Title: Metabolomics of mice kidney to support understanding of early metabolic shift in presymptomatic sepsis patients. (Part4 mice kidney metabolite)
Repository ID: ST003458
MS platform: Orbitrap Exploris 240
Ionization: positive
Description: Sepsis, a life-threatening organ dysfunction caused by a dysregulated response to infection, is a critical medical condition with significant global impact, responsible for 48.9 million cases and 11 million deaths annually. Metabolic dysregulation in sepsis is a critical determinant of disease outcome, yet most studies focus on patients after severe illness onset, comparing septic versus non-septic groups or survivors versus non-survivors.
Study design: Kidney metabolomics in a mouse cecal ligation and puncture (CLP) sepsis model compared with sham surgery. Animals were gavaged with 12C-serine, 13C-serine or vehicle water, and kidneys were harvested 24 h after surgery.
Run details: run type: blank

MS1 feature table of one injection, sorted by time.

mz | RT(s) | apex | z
506.317 | 393 | 5.9e4 | -
197.080 | 393 | 5.5e4 | -
191.091 | 393 | 4.5e4 | -
257.100 | 393 | 4.0e4 | -
290.160 | 393 | 3.0e4 | -
504.265 | 394 | 1.6e5 | -
168.138 | 394 | 3.7e4 | -
241.105 | 394 | 3.6e4 | -
342.212 | 394 | 4.3e4 | -
326.269 | 394 | 2.9e4 | -
170.154 | 394 | 2.7e4 | -
223.154 | 395 | 2.4e5 | -
415.254 | 395 | 9.9e4 | -
522.162 | 395 | 5.0e4 | -
188.143 | 395 | 3.8e4 | -
163.075 | 395 | 3.0e4 | -
205.047 | 395 | 3.0e4 | -
434.853 | 395 | 2.9e4 | -
372.223 | 396 | 2.4e5 | -
389.129 | 396 | 1.3e5 | 2
177.091 | 396 | 6.8e4 | -
271.115 | 396 | 3.6e4 | -
85.028 | 396 | 3.3e4 | -
130.050 | 396 | 2.9e4 | -
563.222 | 396 | 2.9e4 | -
251.185 | 396 | 2.6e4 | -
490.286 | 396 | 3.9e5 | -
225.160 | 396 | 2.5e5 | -
312.166 | 396 | 1.2e5 | -
155.118 | 396 | 4.2e4 | -
245.137 | 396 | 3.8e4 | -
260.149 | 396 | 3.4e4 | -
115.037 | 397 | 1.4e5 | -
363.249 | 397 | 9.8e4 | -
209.078 | 397 | 7.0e4 | -
267.120 | 397 | 4.7e4 | -
172.097 | 397 | 2.6e4 | -
187.097 | 398 | 1.8e5 | -
314.175 | 398 | 1.3e5 | -
548.292 | 398 | 1.1e5 | -
71.085 | 398 | 3.0e4 | -
358.244 | 398 | 1.3e5 | -
462.291 | 398 | 1.2e5 | -
136.076 | 398 | 6.5e4 | -
132.065 | 398 | 2.7e4 | -
334.223 | 399 | 3.4e5 | 1
262.165 | 399 | 2.7e5 | -
212.118 | 399 | 1.6e5 | -
284.147 | 399 | 7.3e4 | -
132.102 | 399 | 4.2e4 | -
162.055 | 399 | 3.2e4 | -
237.221 | 399 | 3.1e4 | -
122.974 | 399 | 3.0e4 | -
160.133 | 400 | 1.8e5 | -
142.123 | 400 | 1.3e5 | -
350.254 | 400 | 1.2e5 | -
201.196 | 400 | 1.1e5 | -
97.101 | 400 | 8.4e4 | -
253.068 | 400 | 6.8e4 | -
534.312 | 400 | 3.1e5 | 1
198.160 | 400 | 3.0e5 | -
253.116 | 400 | 2.1e5 | -
213.160 | 400 | 8.3e4 | -
211.094 | 400 | 7.6e4 | -
244.154 | 400 | 6.0e4 | -
280.139 | 400 | 4.2e4 | -
181.116 | 400 | 3.7e4 | -
140.107 | 400 | 3.4e4 | -
416.249 | 401 | 2.5e5 | -
199.126 | 401 | 2.2e5 | -
186.112 | 401 | 1.4e5 | -
231.134 | 401 | 5.5e4 | -
386.239 | 401 | 4.5e4 | -
144.102 | 402 | 5.5e4 | -
317.121 | 402 | 3.6e4 | -
444.223 | 402 | 3.3e4 | -
267.180 | 403 | 3.8e5 | 1
506.317 | 403 | 1.3e5 | -
356.192 | 403 | 1.2e5 | -
148.039 | 403 | 8.8e4 | -
252.207 | 403 | 8.0e4 | -
248.186 | 403 | 7.1e4 | -
284.207 | 403 | 4.3e4 | -
240.152 | 403 | 2.6e4 | -
129.091 | 403 | 1.1e5 | -
149.117 | 403 | 6.7e4 | -
401.262 | 403 | 5.7e4 | -
170.021 | 403 | 5.5e4 | -
184.105 | 403 | 4.3e4 | -
285.094 | 403 | 3.7e4 | -
186.149 | 404 | 4.9e5 | -
306.191 | 404 | 4.2e5 | -
578.339 | 404 | 2.0e5 | -
194.025 | 404 | 1.6e5 | -
223.094 | 404 | 8.1e4 | -
240.181 | 404 | 7.5e4 | -
248.113 | 404 | 5.5e4 | -
227.022 | 404 | 4.4e4 | -
168.110 | 404 | 4.0e4 | -
143.107 | 405 | 2.0e5 | -
